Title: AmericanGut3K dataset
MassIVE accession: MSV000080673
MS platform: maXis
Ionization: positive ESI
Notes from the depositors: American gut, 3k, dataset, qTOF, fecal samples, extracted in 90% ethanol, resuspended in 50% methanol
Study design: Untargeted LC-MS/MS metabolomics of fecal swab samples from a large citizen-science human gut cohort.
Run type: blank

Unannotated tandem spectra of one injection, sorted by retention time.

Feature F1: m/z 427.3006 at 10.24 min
140.0084 (26)
149.0984 (38)
184.8939 (38)
222.9753 (42)
260.9301 (29)
265.0703 (25)
425.2108 (115)
425.2815 (23)
427.3023 (999)

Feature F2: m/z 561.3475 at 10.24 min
282.3034 (63)
309.3329 (67)
415.2337 (46)
457.2841 (74)
515.3149 (173)
516.3187 (45)
530.4536 (76)
540.5013 (52)
558.5422 (42)
559.3828 (999)
559.5254 (450)

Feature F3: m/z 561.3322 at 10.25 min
94.1117 (41)
226.9585 (51)
310.3101 (46)
394.9789 (42)
515.3269 (43)
516.3186 (49)
559.3793 (999)
559.5140 (411)
561.3252 (779)

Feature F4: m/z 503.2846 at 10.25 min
135.1154 (43)
146.0945 (35)
151.0947 (32)
174.0536 (37)
194.8986 (59)
259.1336 (55)
308.8477 (53)
336.2189 (41)
365.2711 (55)
437.1862 (32)
445.2552 (37)
457.2755 (206)
460.8094 (48)
465.2135 (57)
500.3211 (43)
501.3197 (126)
501.3738 (46)
503.2837 (999)

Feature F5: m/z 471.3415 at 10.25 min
140.0656 (789)
184.8877 (710)
190.8994 (526)
216.9195 (500)
218.9328 (552)
261.1668 (447)
272.9717 (526)
311.1873 (500)
343.4109 (631)
468.4133 (631)
469.3194 (421)
469.4017 (999)

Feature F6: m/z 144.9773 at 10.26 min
121.9652 (999)
123.9650 (52)
131.9595 (123)

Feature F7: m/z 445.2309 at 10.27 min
90.9744 (200)
107.9655 (225)
132.0715 (150)
149.0248 (192)
217.1221 (258)
257.0734 (175)
341.1881 (192)
343.2006 (208)
353.2454 (200)
358.1850 (200)
396.2580 (183)
399.2262 (500)
400.2343 (258)
402.8091 (150)
429.0852 (158)
443.2614 (167)
443.3006 (999)
443.3317 (924)

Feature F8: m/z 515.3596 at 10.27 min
82.9414 (34)
117.0917 (39)
183.9395 (49)
223.1114 (34)
235.1305 (31)
256.2726 (40)
257.2660 (29)
267.2697 (35)
297.1687 (50)
385.2093 (33)
411.2230 (38)
427.2683 (33)
471.1214 (35)
488.3589 (33)
507.8255 (31)
512.3245 (29)
513.3480 (37)
515.3552 (999)

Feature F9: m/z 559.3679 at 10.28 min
87.0428 (523)
145.0850 (348)
200.1289 (348)
203.1297 (302)
226.9592 (337)
275.1625 (337)
311.0211 (337)
314.1803 (337)
331.1617 (325)
332.2410 (476)
358.1954 (348)
516.3214 (418)
520.3585 (314)
556.3699 (999)
556.5358 (360)
557.3624 (557)
557.4071 (500)
557.5010 (302)

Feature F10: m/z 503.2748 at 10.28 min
135.1165 (71)
184.1322 (44)
187.1523 (50)
230.8050 (46)
247.2493 (59)
265.2545 (61)
286.0666 (48)
310.9878 (55)
333.2114 (55)
339.1396 (46)
342.9193 (73)
399.2140 (69)
418.0302 (42)
436.9948 (46)
457.2737 (162)
501.1603 (44)
501.3346 (92)
503.2803 (999)

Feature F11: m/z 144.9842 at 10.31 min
121.9653 (999)
131.9607 (108)
144.9811 (310)

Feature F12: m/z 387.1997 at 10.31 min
90.9768 (35)
117.9610 (41)
184.8862 (35)
223.0585 (37)
283.1569 (126)
338.3388 (28)
341.1935 (97)
341.3617 (28)
344.2127 (35)
371.2267 (34)
385.1752 (47)
385.2550 (191)
387.2004 (999)

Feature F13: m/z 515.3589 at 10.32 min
133.0765 (354)
198.8802 (437)
303.1992 (666)
346.9745 (437)
378.3023 (416)
453.6940 (999)
470.3087 (895)
474.9853 (604)
497.4020 (500)
512.3751 (895)
512.5197 (437)
513.2702 (666)

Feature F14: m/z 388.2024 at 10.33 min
80.9485 (174)
117.9569 (190)
257.1153 (151)
283.1536 (127)
299.0604 (174)
333.0836 (214)
341.1895 (999)
362.2924 (182)
371.2257 (206)
384.1328 (143)
385.4740 (143)
386.2633 (198)
386.3035 (396)
388.2079 (666)

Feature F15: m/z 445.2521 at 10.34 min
107.9668 (203)
115.0716 (209)
140.9728 (142)
147.1145 (176)
163.0579 (223)
229.0602 (176)
333.1073 (155)
350.1285 (203)
353.6844 (182)
371.2096 (162)
381.6960 (162)
390.2128 (263)
399.2317 (297)
400.2386 (351)
443.1693 (162)
443.2462 (189)
443.2901 (392)
443.3294 (999)

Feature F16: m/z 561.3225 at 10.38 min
130.1627 (45)
357.1776 (58)
515.3082 (42)
559.3850 (999)
559.5171 (475)
561.3256 (918)

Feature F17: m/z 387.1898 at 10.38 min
122.1034 (109)
128.9514 (138)
147.0639 (89)
158.9633 (138)
215.0319 (143)
250.9494 (89)
341.1982 (598)
342.1829 (163)
345.8309 (129)
379.9636 (272)
385.1548 (138)
385.2564 (999)

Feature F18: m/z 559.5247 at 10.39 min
87.0457 (66)
88.0471 (44)
145.0850 (143)
203.1279 (124)
301.1838 (50)
322.9646 (50)
372.2383 (56)
405.2009 (77)
410.6617 (58)
443.3029 (73)
515.3181 (238)
516.3250 (73)
528.2282 (50)
536.8481 (50)
556.3948 (70)
557.3936 (50)
557.4293 (66)
559.5200 (999)

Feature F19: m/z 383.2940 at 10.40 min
87.0441 (999)
160.0973 (710)
190.8951 (422)
212.9941 (444)
272.9720 (488)
314.9833 (577)
322.1622 (621)
325.1247 (510)
344.9737 (510)
367.2728 (555)
381.1860 (488)
381.2206 (355)
381.3148 (510)

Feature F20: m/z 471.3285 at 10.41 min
89.0577 (42)
115.0734 (42)
115.9579 (37)
137.0595 (37)
168.0411 (31)
219.0615 (46)
243.9403 (30)
283.1680 (64)
301.1073 (30)
304.0823 (33)
315.1758 (31)
403.0789 (34)
424.3458 (39)
426.4146 (43)
451.3393 (30)
468.3434 (33)
469.3175 (126)
471.3263 (999)

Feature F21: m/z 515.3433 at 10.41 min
85.1006 (418)
193.2004 (462)
211.0194 (522)
256.2615 (418)
327.1863 (388)
346.9919 (403)
394.1847 (343)
409.2257 (507)
411.2848 (403)
449.1686 (403)
471.3192 (432)
473.2724 (358)
474.0407 (447)
474.9838 (358)
513.1187 (343)
513.1917 (328)
513.3448 (626)
513.4088 (999)

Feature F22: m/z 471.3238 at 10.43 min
134.9992 (470)
163.9149 (308)
203.8819 (411)
230.9799 (294)
252.8858 (279)
266.9646 (514)
371.2365 (367)
396.3720 (353)
427.2601 (250)
432.3344 (338)
451.3704 (250)
468.2849 (323)
468.5456 (999)
469.3604 (353)
469.4193 (426)

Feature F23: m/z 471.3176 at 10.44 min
90.9745 (440)
95.0865 (400)
135.0816 (360)
181.1199 (459)
284.1282 (380)
297.2186 (320)
297.8772 (440)
318.2183 (420)
369.2259 (340)
400.9826 (540)
468.4148 (999)
469.3615 (679)
469.4232 (340)

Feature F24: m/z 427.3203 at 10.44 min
90.9758 (999)
140.0675 (687)
171.1293 (562)
187.1436 (437)
296.9786 (458)
315.1197 (500)
409.2836 (333)
424.9593 (479)
425.2428 (500)
425.2921 (895)

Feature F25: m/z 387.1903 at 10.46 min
82.9421 (49)
245.1757 (85)
283.1516 (71)
301.1453 (71)
305.9456 (49)
330.8487 (47)
341.1938 (106)
385.2582 (388)
385.3541 (47)
387.1945 (999)

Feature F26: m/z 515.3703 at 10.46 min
190.9033 (999)
214.9547 (486)
219.1378 (837)
271.1116 (486)
278.7911 (810)
283.2579 (702)
341.1970 (729)
380.3535 (675)
422.9071 (891)
451.9832 (756)
469.1538 (810)
473.0241 (756)
473.2726 (945)
494.1616 (513)

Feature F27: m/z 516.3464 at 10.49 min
199.1223 (586)
299.0626 (391)
352.9687 (999)
469.3145 (347)
469.3429 (369)
469.3738 (456)
513.2352 (586)
513.3812 (608)
513.4265 (608)

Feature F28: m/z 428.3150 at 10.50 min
158.9623 (369)
190.9619 (478)
245.1464 (413)
362.9404 (999)
376.9677 (500)
426.3472 (500)
